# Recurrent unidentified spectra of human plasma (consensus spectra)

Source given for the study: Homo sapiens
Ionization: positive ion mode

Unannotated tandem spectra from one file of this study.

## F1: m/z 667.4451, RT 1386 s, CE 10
strong (>30%): 667.444
medium (5-30%): 354.264 665.512
weak (<5%): 184.073 295.227 336.253 369.194 371.151 372.155 648.481 665.413

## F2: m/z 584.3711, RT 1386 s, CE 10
strong (>30%): 584.371
medium (5-30%): 104.107
weak (<5%): 184.073 538.244

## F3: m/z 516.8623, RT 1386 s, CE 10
strong (>30%): 104.107 393.193 473.197 499.362
medium (5-30%): 359.206 455.188 457.233 474.201 500.365

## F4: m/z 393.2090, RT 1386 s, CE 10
strong (>30%): 393.209
weak (<5%): 155.010 184.073 352.193 371.211 375.252 375.289

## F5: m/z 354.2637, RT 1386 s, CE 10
strong (>30%): 354.261
medium (5-30%): 103.075 175.133 331.916
weak (<5%): 104.107 184.073 314.029

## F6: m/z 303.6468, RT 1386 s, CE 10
strong (>30%): 104.107 240.100
medium (5-30%): 184.073 295.144

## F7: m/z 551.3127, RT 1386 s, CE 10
strong (>30%): 551.313
weak (<5%): 104.106

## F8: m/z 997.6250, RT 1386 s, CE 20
strong (>30%): 104.105 520.339
medium (5-30%): 184.072 502.328 521.342
weak (<5%): 478.328

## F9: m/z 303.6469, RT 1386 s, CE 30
strong (>30%): 86.096 104.107 169.045 184.073 240.100
medium (5-30%): 56.964 67.054 124.999 131.001 158.039 181.026 198.968 228.978 296.057

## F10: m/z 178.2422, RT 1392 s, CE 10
strong (>30%): 137.964 137.988 154.942 155.975 172.952
medium (5-30%): 114.971 119.086 136.931 137.082 161.132

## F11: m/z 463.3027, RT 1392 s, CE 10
strong (>30%): 463.303

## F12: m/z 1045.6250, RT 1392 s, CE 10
strong (>30%): 544.339 568.339
medium (5-30%): 104.107 520.339 542.321 543.324 545.342 569.342

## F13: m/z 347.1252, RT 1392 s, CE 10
strong (>30%): 347.125
weak (<5%): 329.208

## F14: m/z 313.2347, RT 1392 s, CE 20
strong (>30%): 313.235
weak (<5%): 248.900 266.911

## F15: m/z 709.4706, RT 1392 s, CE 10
strong (>30%): 709.471
weak (<5%): 184.073 393.179

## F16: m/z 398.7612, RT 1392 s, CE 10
strong (>30%): 319.194 337.205 398.761
medium (5-30%): 184.073 320.198 338.208
weak (<5%): 264.269

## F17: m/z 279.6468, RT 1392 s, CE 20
strong (>30%): 104.107 169.045 184.073 240.100
medium (5-30%): 81.070 86.096 95.085 149.023 158.039 178.051 241.103 271.143
weak (<5%): 263.142

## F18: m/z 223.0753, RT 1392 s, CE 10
strong (>30%): 223.075
medium (5-30%): 141.958 159.969 182.985 195.080 200.972
weak (<5%): 140.962 158.972 167.085 182.962

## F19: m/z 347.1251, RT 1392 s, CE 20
strong (>30%): 347.125
weak (<5%): 80.947 95.085 104.106 120.965 178.230 301.218 325.205 329.210 329.247

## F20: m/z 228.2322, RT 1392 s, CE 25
strong (>30%): 60.045 119.975
medium (5-30%): 57.070 71.086 91.956 114.972 118.967 141.983 142.991 145.954 163.940 163.965 181.951 228.232

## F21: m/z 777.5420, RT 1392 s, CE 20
strong (>30%): 478.328 502.328 649.422 777.540
medium (5-30%): 184.071 479.331 490.293 490.795 503.331 575.502 637.422 637.924 649.923 650.425

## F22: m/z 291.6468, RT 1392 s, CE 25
strong (>30%): 104.107 184.073 223.075 240.100 251.070
medium (5-30%): 71.086 85.101 86.097 95.086 167.085 169.045 195.080 233.060 247.206

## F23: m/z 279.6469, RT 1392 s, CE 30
strong (>30%): 86.096 104.107 169.045 184.073 240.099
medium (5-30%): 56.965 67.054 81.070 95.085 112.991 124.999 150.037 178.051 181.026

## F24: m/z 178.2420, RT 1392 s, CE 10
strong (>30%): 137.964 155.975 172.952
medium (5-30%): 127.980 137.082 154.942 161.133

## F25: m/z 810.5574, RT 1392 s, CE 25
strong (>30%): 133.089 291.242
medium (5-30%): 57.070 71.084 85.103 121.067 131.073 147.084 165.095 175.101 177.117 184.078 247.197 247.214

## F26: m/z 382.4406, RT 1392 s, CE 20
strong (>30%): 382.441

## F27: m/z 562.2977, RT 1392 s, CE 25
strong (>30%): 153.999 177.999 223.020 334.274
medium (5-30%): 104.107 122.027 184.073 195.026 235.020 298.052 335.277 338.251 366.246 487.266

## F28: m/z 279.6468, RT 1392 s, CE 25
strong (>30%): 104.106 169.045 184.073 240.099
medium (5-30%): 67.053 81.069 86.096 95.085 178.050 190.060 224.104 263.142 271.143
weak (<5%): 56.964

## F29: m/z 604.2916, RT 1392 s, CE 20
strong (>30%): 104.107
medium (5-30%): 89.060 133.086 558.286 604.292
weak (<5%): 177.112

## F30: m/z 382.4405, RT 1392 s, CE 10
strong (>30%): 382.440

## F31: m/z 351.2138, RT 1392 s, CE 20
strong (>30%): 351.214
medium (5-30%): 184.073
weak (<5%): 72.081 90.977 95.086 104.107 171.120 262.253 272.128 305.037 307.224 315.232 333.241 334.220

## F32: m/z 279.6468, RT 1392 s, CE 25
strong (>30%): 104.107 169.045 184.073 240.100
medium (5-30%): 67.054 81.070 86.096 95.085 149.023 158.039 178.051 181.026 241.104 271.143

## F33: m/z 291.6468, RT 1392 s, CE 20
strong (>30%): 223.075 251.070
medium (5-30%): 104.107 184.073 233.060 240.099

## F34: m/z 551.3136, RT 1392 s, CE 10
strong (>30%): 551.313
medium (5-30%): 104.107 549.801
weak (<5%): 184.073 520.340 521.342 549.299 549.353 549.544

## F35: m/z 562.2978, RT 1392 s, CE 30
strong (>30%): 153.999 177.999 184.073 223.020 334.274
medium (5-30%): 104.107 122.027 130.050 136.973 177.033 195.026 235.020 298.052 335.277

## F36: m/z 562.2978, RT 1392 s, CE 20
strong (>30%): 153.999 177.999 223.020 334.274 487.266
medium (5-30%): 104.107 184.073 298.052 335.277 366.246 488.269 562.298

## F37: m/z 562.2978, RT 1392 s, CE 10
strong (>30%): 562.298
medium (5-30%): 487.266
weak (<5%): 104.107 153.999 223.021 334.274 488.269

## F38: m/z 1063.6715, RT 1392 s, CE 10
strong (>30%): 1063.670
medium (5-30%): 520.339 544.339
weak (<5%): 104.106 521.343 542.321 543.325 623.439 647.439

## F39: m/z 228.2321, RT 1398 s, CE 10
strong (>30%): 228.232
medium (5-30%): 60.044 142.991 163.965 186.956 186.981
weak (<5%): 114.971 119.975 145.954 181.975 187.984 188.054 204.967

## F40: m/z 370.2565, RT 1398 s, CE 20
strong (>30%): 370.257
medium (5-30%): 89.059 133.085 227.127 361.251 361.753
weak (<5%): 135.116 147.116 161.132 165.090 177.111 184.073 352.230 355.070

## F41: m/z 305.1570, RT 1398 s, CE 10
strong (>30%): 305.157
weak (<5%): 240.100

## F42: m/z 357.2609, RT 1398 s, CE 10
strong (>30%): 357.261
weak (<5%): 184.073 317.179 335.189

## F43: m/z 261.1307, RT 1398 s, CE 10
strong (>30%): 261.131
weak (<5%): 219.945 237.956

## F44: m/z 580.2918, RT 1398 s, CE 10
strong (>30%): 580.292
weak (<5%): 104.107

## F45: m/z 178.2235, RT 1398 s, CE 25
strong (>30%): 55.935 114.972 137.988
medium (5-30%): 127.980 132.959 145.990 150.996 155.975
weak (<5%): 96.961 128.951 169.007

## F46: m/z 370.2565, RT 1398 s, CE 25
strong (>30%): 361.251 370.257
medium (5-30%): 86.095 89.059 133.085 147.116 161.132 165.090 177.111 184.072 227.127 258.041 262.252 361.753

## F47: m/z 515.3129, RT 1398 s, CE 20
strong (>30%): 104.106 515.313
medium (5-30%): 240.099 485.776
weak (<5%): 86.096 313.273 359.180 478.329 486.278

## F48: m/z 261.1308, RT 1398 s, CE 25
strong (>30%): 261.131

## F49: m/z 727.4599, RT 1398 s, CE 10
strong (>30%): 727.461
weak (<5%): 104.106 184.072 337.273 390.276

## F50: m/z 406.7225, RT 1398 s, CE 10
strong (>30%): 406.723
medium (5-30%): 335.167 350.660
weak (<5%): 71.086 155.010 184.073 240.100 277.216 295.227 334.170 337.168 351.162 388.321 389.269

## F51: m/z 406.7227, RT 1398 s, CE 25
strong (>30%): 71.086 184.073 240.100 241.002 277.216 313.205
medium (5-30%): 57.070 104.107 155.010 222.992 268.149 288.160 331.216 350.660

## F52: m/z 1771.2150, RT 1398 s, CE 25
strong (>30%): 86.097 184.074 459.249 518.322
medium (5-30%): 104.107 146.982 148.402 198.089 313.275 460.252 496.339 519.326 780.553 781.556

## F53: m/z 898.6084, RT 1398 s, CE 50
strong (>30%): 71.082 86.093 87.040 89.056 121.061
medium (5-30%): 57.066 85.098 91.051 104.103 147.077 184.070 198.965 216.975 247.203

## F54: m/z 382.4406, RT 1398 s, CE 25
strong (>30%): 382.441

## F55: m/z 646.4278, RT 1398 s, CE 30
strong (>30%): 86.094 104.105 478.328 502.328
medium (5-30%): 184.071 240.098 313.272 359.179 478.263 479.331 503.332 518.307 575.503 646.427

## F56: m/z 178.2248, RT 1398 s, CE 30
strong (>30%): 55.934 114.971 127.980 172.952
medium (5-30%): 81.070 93.070 105.070 109.969 119.085 132.959 137.987 145.990 154.942 155.975

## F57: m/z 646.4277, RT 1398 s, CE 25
strong (>30%): 104.105 359.179 478.328 502.328 518.307 646.428
medium (5-30%): 86.094 240.098 313.272 479.331 503.332 506.307 518.809 575.503

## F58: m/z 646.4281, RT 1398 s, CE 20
strong (>30%): 646.428
medium (5-30%): 104.105 478.328 502.328 518.307 518.809
weak (<5%): 133.084 184.071 240.098 359.179 387.287 460.283 506.307 616.889

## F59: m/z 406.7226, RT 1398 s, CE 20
strong (>30%): 71.086 184.073 240.100 277.216 350.660 351.162
medium (5-30%): 57.070 104.107 155.010 241.002 268.149 277.154 288.160 406.723

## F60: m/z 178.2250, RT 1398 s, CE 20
strong (>30%): 114.971 137.988 155.975
medium (5-30%): 55.934 96.961 109.969 111.968 119.085 127.980 137.964 145.990 155.000 172.952
weak (<5%): 154.942
